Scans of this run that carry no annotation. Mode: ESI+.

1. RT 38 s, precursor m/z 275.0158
msms:
  86.994: 14
  100.113: 4
  105.003: 20
  122.977: 10
  123.015: 4
  130.051: 8
  139.004: 11
  140.988: 31
  153.018: 20
  158.997: 89
  168.983: 13
  171.016: 17
  174.971: 5
  177.007: 26
  182.015: 12
  185.030: 16
  186.991: 97
  189.027: 9
  199.009: 24
  205.002: 76
  210.008: 18
  212.974: 20
  217.024: 14
  224.992: 8
  226.980: 4
  228.021: 8
  230.981: 100
  233.004: 5
  233.024: 36
  243.003: 30
  244.992: 14
  248.992: 32
  254.002: 13
  257.031: 12
  259.006: 4
  263.001: 4

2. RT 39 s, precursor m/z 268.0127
msms:
  88.991: 8
  116.966: 21
  130.982: 56
  136.062: 8
  155.002: 35
  157.017: 8
  157.035: 12
  158.997: 13
  159.050: 8
  164.017: 16
  168.981: 12
  173.012: 80
  175.030: 15
  175.047: 8
  180.011: 39
  182.027: 10
  182.996: 17
  185.032: 9
  186.991: 48
  191.023: 12
  196.992: 19
  198.061: 7
  201.007: 45
  203.040: 13
  205.002: 26
  219.018: 64
  226.056: 23
  226.990: 8
  237.028: 14
  244.071: 8
  244.997: 79
  246.004: 7
  248.993: 7
  250.966: 13
  263.007: 100
  264.010: 9

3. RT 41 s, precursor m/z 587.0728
msms:
  136.064: 29
  159.051: 63
  177.063: 27
  185.032: 27
  201.010: 18
  203.041: 38
  219.018: 35
  225.065: 30
  226.006: 19
  231.012: 21
  245.001: 29
  247.030: 39
  253.060: 29
  263.007: 34
  279.039: 28
  280.016: 18
  285.086: 20
  297.046: 47
  305.020: 24
  311.066: 24
  315.061: 27
  323.025: 39
  324.030: 20
  341.037: 42
  355.051: 38
  367.014: 35
  369.012: 32
  381.030: 73
  382.041: 19
  383.032: 20
  385.032: 17
  398.023: 17
  399.042: 100
  400.044: 39
  401.042: 28
  406.009: 40

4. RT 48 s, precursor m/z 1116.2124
msms:
  84.961: 10
  128.988: 9
  198.008: 16
  226.002: 27
  238.002: 16
  240.018: 30
  244.013: 15
  247.988: 19
  254.001: 12
  256.013: 45
  258.028: 20
  262.006: 9
  263.986: 8
  265.997: 53
  268.014: 23
  280.012: 100
  281.020: 9
  281.997: 9
  284.012: 11
  298.023: 51
  308.011: 7
  322.023: 17
  338.024: 12
  341.014: 8
  350.025: 10
  359.020: 14
  377.036: 9
  382.051: 11
  389.034: 7
  399.020: 13
  401.029: 24
  417.025: 13
  457.017: 33
  475.030: 17
  577.061: 56
  578.076: 12

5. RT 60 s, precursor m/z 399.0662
msms:
  85.102: 4
  101.061: 4
  111.045: 5
  118.087: 4
  129.056: 5
  147.046: 15
  147.067: 13
  163.039: 100
  164.044: 6
  185.044: 12
  223.021: 5
  225.013: 28
  237.077: 6
  267.027: 5
  273.037: 5
  315.047: 5
  333.058: 4
  343.043: 4
  355.043: 3
  379.063: 6
  380.067: 5
  381.064: 5

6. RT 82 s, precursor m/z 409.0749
msms:
  107.896: 4
  140.971: 4
  163.042: 31
  177.057: 10
  219.021: 8
  232.930: 9
  247.019: 8
  247.047: 100
  248.051: 6
  249.077: 7
  250.942: 6

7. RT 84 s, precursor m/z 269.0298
msms:
  153.021: 4
  228.917: 5
  250.994: 5
  251.019: 100
  252.026: 15
  269.029: 43

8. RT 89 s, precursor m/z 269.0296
msms:
  228.918: 3
  251.019: 100
  252.023: 15
  269.029: 40

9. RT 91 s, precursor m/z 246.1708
msms:
  84.961: 4
  86.097: 11
  116.987: 3
  124.087: 100
  194.048: 6
  197.871: 4
  200.970: 3
  224.932: 5
  230.983: 3

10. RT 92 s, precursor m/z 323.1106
msms:
  85.029: 4
  107.050: 5
  115.077: 4
  120.082: 4
  130.088: 13
  157.068: 3
  161.073: 5
  163.041: 32
  177.056: 4
  223.048: 3
  253.313: 4
  305.109: 4
  323.110: 100

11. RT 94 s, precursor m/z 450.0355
msms:
  85.029: 3
  91.055: 5
  163.039: 20
  177.010: 3
  184.978: 19
  202.987: 22
  211.030: 5
  219.000: 8
  237.007: 30
  254.993: 6
  255.018: 100
  256.025: 10
  273.028: 83
  274.036: 8
  287.060: 3
  303.020: 3
  321.028: 16
  339.040: 15
  365.026: 9

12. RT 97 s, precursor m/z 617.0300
msms:
  100.992: 4
  112.992: 6
  131.003: 15
  132.983: 9
  135.046: 9
  145.030: 10
  149.014: 10
  150.993: 25
  158.997: 19
  163.039: 100
  164.044: 6
  169.004: 7
  174.995: 3
  177.007: 24
  187.030: 3
  190.989: 8
  202.988: 7
  207.021: 3
  209.000: 12
  219.000: 7
  220.998: 21
  237.007: 59
  238.013: 3
  246.979: 4
  247.015: 3
  255.018: 23
  264.986: 42
  273.033: 8
  283.001: 13
  295.016: 3
  304.985: 4
  322.994: 4
  409.014: 8
  436.988: 14
  454.999: 50
  456.010: 11

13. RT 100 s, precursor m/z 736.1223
msms:
  163.041: 6
  185.042: 10
  186.019: 4
  231.012: 9
  231.051: 4
  264.023: 4
  366.039: 4
  366.080: 100
  367.084: 17
  393.149: 3
  395.024: 4
  395.132: 32

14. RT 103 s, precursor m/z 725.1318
msms:
  84.960: 25
  147.044: 10
  182.015: 9
  185.042: 9
  194.013: 15
  210.008: 35
  212.024: 9
  222.008: 29
  224.023: 24
  228.018: 20
  231.992: 33
  238.002: 21
  240.018: 69
  242.034: 10
  250.002: 47
  256.012: 10
  258.029: 16
  264.022: 22
  268.017: 12
  280.013: 17
  282.029: 12
  298.023: 17
  322.024: 14
  357.040: 11
  367.024: 16
  381.116: 11
  385.035: 38
  386.039: 9
  403.045: 23
  425.029: 80
  426.033: 18
  443.040: 100
  444.044: 24
  485.051: 26
  545.072: 39
  546.075: 12

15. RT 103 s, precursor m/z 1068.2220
msms:
  84.960: 21
  164.034: 8
  194.013: 9
  210.008: 27
  222.008: 24
  224.023: 18
  228.019: 12
  231.992: 31
  238.002: 15
  240.018: 52
  242.034: 9
  250.002: 48
  252.018: 8
  256.012: 7
  258.028: 9
  264.018: 20
  268.017: 12
  280.012: 13
  282.029: 12
  298.022: 13
  322.023: 14
  327.029: 8
  357.041: 10
  367.024: 15
  385.035: 40
  386.039: 8
  403.045: 22
  425.029: 80
  426.032: 19
  443.040: 93
  444.043: 20
  485.050: 30
  545.072: 100
  546.074: 29
  563.080: 11
  725.136: 9

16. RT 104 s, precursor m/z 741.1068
msms:
  147.044: 53
  151.979: 51
  158.974: 29
  179.975: 21
  191.975: 32
  207.970: 53
  209.985: 71
  216.983: 25
  219.969: 38
  225.980: 69
  234.990: 71
  235.964: 40
  236.972: 63
  237.980: 53
  249.980: 21
  253.974: 31
  254.986: 17
  255.991: 19
  261.979: 53
  273.980: 22
  275.995: 21
  277.975: 19
  278.982: 21
  279.991: 45
  287.011: 29
  291.990: 17
  303.990: 27
  315.009: 19
  337.996: 17
  343.001: 41
  380.005: 18
  382.022: 29
  397.010: 100
  398.014: 58
  398.999: 53
  434.004: 25

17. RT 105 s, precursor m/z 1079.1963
msms:
  84.960: 20
  147.044: 65
  148.050: 10
  164.037: 5
  210.007: 23
  222.012: 23
  224.024: 21
  228.021: 10
  231.995: 11
  237.030: 8
  240.018: 100
  242.037: 15
  250.003: 23
  252.022: 12
  258.033: 24
  264.018: 25
  280.012: 46
  282.033: 16
  294.033: 5
  298.023: 46
  322.023: 66
  340.034: 39
  357.045: 5
  384.046: 15
  385.043: 16
  391.995: 20
  400.062: 11
  403.054: 13
  425.028: 41
  443.040: 39
  444.049: 8
  485.059: 11
  545.071: 42
  546.080: 18
  572.056: 77
  573.071: 16

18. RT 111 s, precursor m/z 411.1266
msms:
  203.053: 31
  231.103: 6
  249.110: 59
  250.113: 12
  251.093: 3
  411.132: 100

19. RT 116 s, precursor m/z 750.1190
msms:
  85.029: 18
  97.028: 12
  147.044: 30
  150.055: 11
  166.050: 12
  178.050: 100
  179.054: 20
  185.045: 10
  194.048: 8
  196.060: 27
  219.018: 14
  237.029: 11
  252.018: 16
  254.037: 7
  270.028: 34
  276.023: 8
  282.034: 9
  288.043: 7
  294.028: 89
  295.031: 13
  296.061: 19
  308.045: 11
  311.065: 21
  312.039: 55
  336.039: 28
  350.062: 9
  377.094: 9
  380.051: 8
  380.102: 16
  396.068: 31
  398.058: 12
  414.072: 11
  427.127: 22
  560.124: 7
  586.075: 24
  587.089: 7

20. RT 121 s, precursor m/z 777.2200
msms:
  110.060: 4
  123.044: 5
  137.047: 5
  138.055: 4
  153.054: 6
  166.050: 87
  167.053: 8
  181.037: 12
  194.045: 100
  195.048: 11
  196.061: 58
  197.064: 6
  212.055: 38
  213.059: 4
  224.056: 93
  225.059: 12
  242.066: 21

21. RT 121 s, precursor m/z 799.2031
msms:
  166.050: 3
  185.042: 78
  186.046: 6
  191.055: 14
  203.053: 16
  209.985: 5
  218.043: 3
  231.048: 47
  232.051: 4
  246.037: 3
  266.982: 5
  291.990: 3
  396.091: 15
  409.098: 3
  426.101: 100
  427.104: 20

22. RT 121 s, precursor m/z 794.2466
msms:
  137.047: 3
  153.054: 4
  166.050: 17
  181.037: 10
  194.045: 18
  196.061: 61
  197.064: 6
  212.055: 11
  224.056: 100
  225.059: 13
  242.066: 53
  243.069: 6

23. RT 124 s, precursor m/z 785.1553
msms:
  84.960: 28
  177.055: 37
  185.042: 28
  194.015: 20
  224.027: 16
  226.042: 18
  228.021: 19
  231.051: 14
  240.018: 74
  252.022: 27
  254.034: 79
  258.028: 37
  262.002: 34
  268.013: 22
  270.028: 54
  272.045: 45
  278.002: 16
  280.013: 61
  282.029: 49
  292.018: 18
  294.028: 100
  295.037: 14
  310.029: 15
  312.039: 66
  370.051: 14
  381.087: 16
  387.050: 25
  411.058: 18
  417.068: 14
  426.099: 22
  427.051: 14
  429.061: 37
  485.051: 68
  486.055: 21
  503.069: 16
  605.108: 14

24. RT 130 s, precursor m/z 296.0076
msms:
  84.960: 100
  102.970: 19
  120.981: 8
  200.030: 20
  201.038: 5
  232.928: 6
  240.019: 4
  241.001: 4
  246.035: 6
  250.939: 7
  254.024: 5
  256.020: 51
  274.030: 11
  277.997: 11
  296.007: 23

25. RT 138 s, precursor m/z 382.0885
msms:
  85.029: 4
  97.029: 5
  127.040: 4
  134.060: 100
  135.063: 11
  163.039: 6
  185.021: 7
  220.058: 31
  221.065: 4
  299.060: 3
  382.090: 78

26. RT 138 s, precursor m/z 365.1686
msms:
  85.029: 1
  97.027: 1
  121.103: 1
  122.059: 1
  127.039: 1
  147.045: 1
  163.041: 2
  174.055: 1
  178.050: 2
  185.044: 1
  187.037: 2
  192.066: 2
  201.037: 14
  202.043: 1
  220.058: 10
  221.063: 1
  266.100: 3
  283.102: 11
  284.110: 2
  365.168: 100

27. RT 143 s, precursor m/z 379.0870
msms:
  79.016: 6
  83.011: 19
  84.018: 4
  95.010: 50
  96.018: 43
  97.026: 57
  107.010: 8
  110.034: 8
  111.005: 5
  111.042: 10
  112.013: 6
  113.021: 55
  114.029: 9
  123.042: 4
  125.021: 38
  127.037: 39
  128.045: 16
  139.037: 15
  141.052: 58
  142.056: 4
  151.037: 7
  155.031: 7
  156.039: 8
  157.047: 47
  158.055: 9
  168.040: 5
  169.047: 100
  170.051: 8
  185.042: 8
  186.050: 9
  190.045: 4
  200.032: 6
  201.037: 5
  216.027: 10
  218.041: 6
  379.088: 19

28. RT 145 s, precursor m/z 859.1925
msms:
  84.960: 39
  98.975: 31
  110.977: 15
  116.986: 16
  128.986: 23
  143.002: 16
  144.981: 13
  146.996: 12
  158.997: 16
  161.012: 22
  162.991: 14
  170.997: 15
  177.007: 13
  184.005: 15
  186.992: 13
  189.007: 16
  201.007: 19
  205.003: 13
  219.018: 100
  237.028: 91
  240.018: 12
  247.012: 76
  251.010: 14
  265.023: 66
  268.012: 26
  269.020: 12
  286.028: 11
  293.018: 14
  294.028: 32
  304.012: 26
  312.038: 19
  363.059: 15
  395.053: 14
  413.062: 14
  441.058: 55
  442.061: 13

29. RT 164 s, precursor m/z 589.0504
msms:
  98.975: 5
  116.987: 3
  303.049: 6
  341.004: 4
  359.008: 12
  376.951: 3
  377.018: 100
  378.022: 18
  379.030: 3
  395.029: 26
  396.031: 5
  419.028: 5
  443.034: 3
  503.050: 22
  504.053: 5
  521.060: 4
  527.050: 9
  528.055: 5

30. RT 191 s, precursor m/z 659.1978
msms:
  149.062: 3
  209.084: 4
  315.054: 6
  316.060: 4
  329.065: 10
  331.043: 5
  331.081: 100
  332.085: 20
  497.150: 24
  498.156: 6

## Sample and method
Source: Zea mays
Acquired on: Q-Exactive
Preparation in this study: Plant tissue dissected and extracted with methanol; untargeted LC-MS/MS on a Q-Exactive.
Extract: methanol
Material: corn plant tissue
Treatment: untreated control
Dataset: Corn-Bacillus Interaction V
Repository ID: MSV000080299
